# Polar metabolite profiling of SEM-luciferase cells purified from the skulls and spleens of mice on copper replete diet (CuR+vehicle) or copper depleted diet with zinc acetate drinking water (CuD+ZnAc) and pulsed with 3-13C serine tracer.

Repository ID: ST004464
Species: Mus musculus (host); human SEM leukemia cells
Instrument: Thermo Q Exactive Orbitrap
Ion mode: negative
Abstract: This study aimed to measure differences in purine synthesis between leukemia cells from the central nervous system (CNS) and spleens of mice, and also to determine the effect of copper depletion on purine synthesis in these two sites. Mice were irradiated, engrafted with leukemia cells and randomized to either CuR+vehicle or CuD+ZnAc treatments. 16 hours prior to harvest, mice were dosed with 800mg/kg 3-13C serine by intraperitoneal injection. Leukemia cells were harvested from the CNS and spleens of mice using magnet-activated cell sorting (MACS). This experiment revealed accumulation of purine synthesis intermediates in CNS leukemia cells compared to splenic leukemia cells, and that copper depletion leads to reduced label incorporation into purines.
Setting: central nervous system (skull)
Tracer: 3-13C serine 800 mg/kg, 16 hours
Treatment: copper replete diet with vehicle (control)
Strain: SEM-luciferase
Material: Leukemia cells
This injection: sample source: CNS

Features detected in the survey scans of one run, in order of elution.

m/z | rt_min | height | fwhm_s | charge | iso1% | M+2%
309.508 | 10.90 | 5.2e5 | 10 | - | - | -
302.021 | 10.90 | 2.9e5 | 15 | - | - | -
319.013 | 10.92 | 8.2e5 | 15 | - | - | -
198.062 | 10.92 | 3.6e5 | 56 | - | - | -
215.068 | 10.92 | 3.4e5 | 74 | - | - | -
318.017 | 10.92 | 2.4e5 | 9 | - | - | -
229.036 | 10.92 | 2.2e5 | 16 | - | - | -
241.036 | 10.92 | 2.1e5 | 25 | - | - | -
275.089 | 10.94 | 8.5e5 | 13 | - | - | -
337.023 | 10.94 | 5.1e5 | 15 | - | - | -
213.041 | 10.94 | 4.6e5 | 15 | - | - | -
318.096 | 10.94 | 3.5e5 | 12 | - | - | -
263.022 | 10.94 | 3.1e5 | 14 | - | - | -
377.015 | 10.94 | 2.8e5 | 14 | - | - | -
129.031 | 10.94 | 2.3e5 | 24 | - | - | -
201.077 | 10.94 | 2.3e5 | 20 | - | - | -
127.040 | 10.94 | 2.0e5 | 19 | - | - | -
159.067 | 10.94 | 1.9e5 | 19 | - | - | -
237.078 | 10.94 | 1.8e5 | 14 | - | - | -
275.042 | 10.96 | 9.8e5 | 24 | - | - | -
149.010 | 10.96 | 9.5e5 | 12 | - | - | -
154.004 | 10.96 | 7.8e5 | 73 | - | - | -
235.047 | 10.96 | 5.5e5 | 17 | - | - | -
343.033 | 10.96 | 5.4e5 | 16 | - | - | -
349.056 | 10.96 | 3.3e5 | 20 | - | - | -
261.062 | 10.96 | 3.1e5 | 47 | - | - | -
233.031 | 10.96 | 3.0e5 | 30 | - | - | -
394.993 | 10.96 | 2.7e5 | 39 | - | - | -
73.030 | 10.96 | 2.6e5 | 32 | - | - | -
368.057 | 10.96 | 2.4e5 | 30 | - | - | -
231.052 | 10.96 | 2.3e5 | 54 | - | - | -
215.978 | 10.96 | 2.1e5 | 37 | - | - | -
232.041 | 10.96 | 2.1e5 | 20 | - | - | -
395.085 | 10.96 | 2.0e5 | 28 | - | - | -
206.968 | 10.96 | 1.8e5 | 15 | - | - | -
151.039 | 10.96 | 1.7e5 | 14 | - | - | -
168.044 | 10.96 | 1.6e5 | 12 | - | - | -
610.037 | 10.96 | 1.5e5 | 8 | - | - | -
307.013 | 10.96 | 1.4e5 | 8 | - | - | -
303.085 | 10.98 | 2.0e6 | 13 | 1 | 14 | -
285.074 | 10.98 | 4.4e5 | 13 | - | - | -
408.061 | 10.98 | 4.2e5 | 34 | - | - | -
201.005 | 10.98 | 2.8e5 | 14 | - | - | -
327.182 | 10.98 | 2.5e5 | 31 | - | - | -
130.999 | 10.98 | 1.5e5 | 16 | - | - | -
313.021 | 11.00 | 3.6e5 | 16 | - | - | -
203.020 | 11.00 | 2.1e5 | 13 | - | - | -
185.046 | 11.00 | 1.9e5 | 28 | - | - | -
183.030 | 11.00 | 1.9e5 | 17 | - | - | -
82.961 | 11.00 | 1.7e5 | 10 | - | - | -
108.022 | 11.00 | 1.5e5 | 9 | - | - | -
285.026 | 11.02 | 7.5e5 | 17 | - | - | -
323.063 | 11.02 | 5.6e5 | 21 | - | - | -
260.126 | 11.02 | 2.3e5 | 16 | - | - | -
200.502 | 11.02 | 2.0e5 | 14 | - | - | -
435.080 | 11.02 | 1.8e5 | 12 | - | - | -
119.035 | 11.02 | 1.8e5 | 21 | - | - | -
88.988 | 11.04 | 3.7e6 | 10 | - | - | -
380.017 | 11.04 | 1.6e6 | 17 | - | - | -
265.057 | 11.04 | 6.9e5 | 15 | - | - | -
423.995 | 11.04 | 6.2e5 | 14 | - | - | -
523.077 | 11.04 | 4.4e5 | 22 | - | - | -
197.003 | 11.04 | 2.5e5 | 31 | - | - | -
247.047 | 11.04 | 2.2e5 | 20 | - | - | -
203.057 | 11.04 | 2.2e5 | 27 | - | - | -
196.062 | 11.04 | 2.1e5 | 47 | - | - | -
142.981 | 11.04 | 2.0e5 | 56 | - | - | -
221.156 | 11.04 | 1.6e5 | 14 | - | - | -
322.046 | 11.06 | 1.7e6 | 16 | - | - | -
288.918 | 11.06 | 9.1e5 | 83 | - | - | -
153.991 | 11.06 | 8.7e5 | 20 | - | - | -
385.064 | 11.06 | 2.6e5 | 24 | - | - | -
187.062 | 11.06 | 2.5e5 | 72 | - | - | -
195.031 | 11.06 | 2.1e5 | 24 | - | - | -
135.026 | 11.06 | 2.0e5 | 10 | - | - | -
114.937 | 11.06 | 1.6e5 | 10 | - | - | -
433.064 | 11.06 | 1.5e5 | 7 | - | - | -
286.920 | 11.08 | 2.0e6 | 172 | - | - | -
365.038 | 11.08 | 8.5e5 | 17 | - | - | -
477.071 | 11.08 | 6.6e5 | 16 | - | - | -
229.977 | 11.08 | 4.5e5 | 47 | - | - | -
189.505 | 11.08 | 3.5e5 | 13 | - | - | -
505.066 | 11.08 | 3.2e5 | 37 | - | - | -
135.971 | 11.08 | 2.5e5 | 20 | - | - | -
232.011 | 11.08 | 2.2e5 | 28 | - | - | -
299.881 | 11.08 | 2.1e5 | 38 | - | - | -
249.062 | 11.08 | 2.1e5 | 24 | - | - | -
193.062 | 11.08 | 1.5e5 | 7 | - | - | -
426.071 | 11.10 | 8.6e5 | 22 | - | - | -
168.981 | 11.10 | 7.9e5 | 12 | - | - | -
541.086 | 11.10 | 3.7e5 | 28 | - | - | -
173.046 | 11.10 | 3.4e5 | 84 | - | - | -
375.039 | 11.10 | 2.6e5 | 32 | - | - | -
319.032 | 11.10 | 1.8e5 | 24 | - | - | -
268.040 | 11.12 | 4.5e5 | 17 | - | - | -
295.068 | 11.12 | 2.6e5 | 40 | - | - | -
158.010 | 11.12 | 2.5e5 | 20 | - | - | -
313.166 | 11.12 | 2.1e5 | 29 | - | - | -
483.045 | 11.12 | 2.0e5 | 9 | - | - | -
154.948 | 11.12 | 1.8e5 | 10 | - | - | -
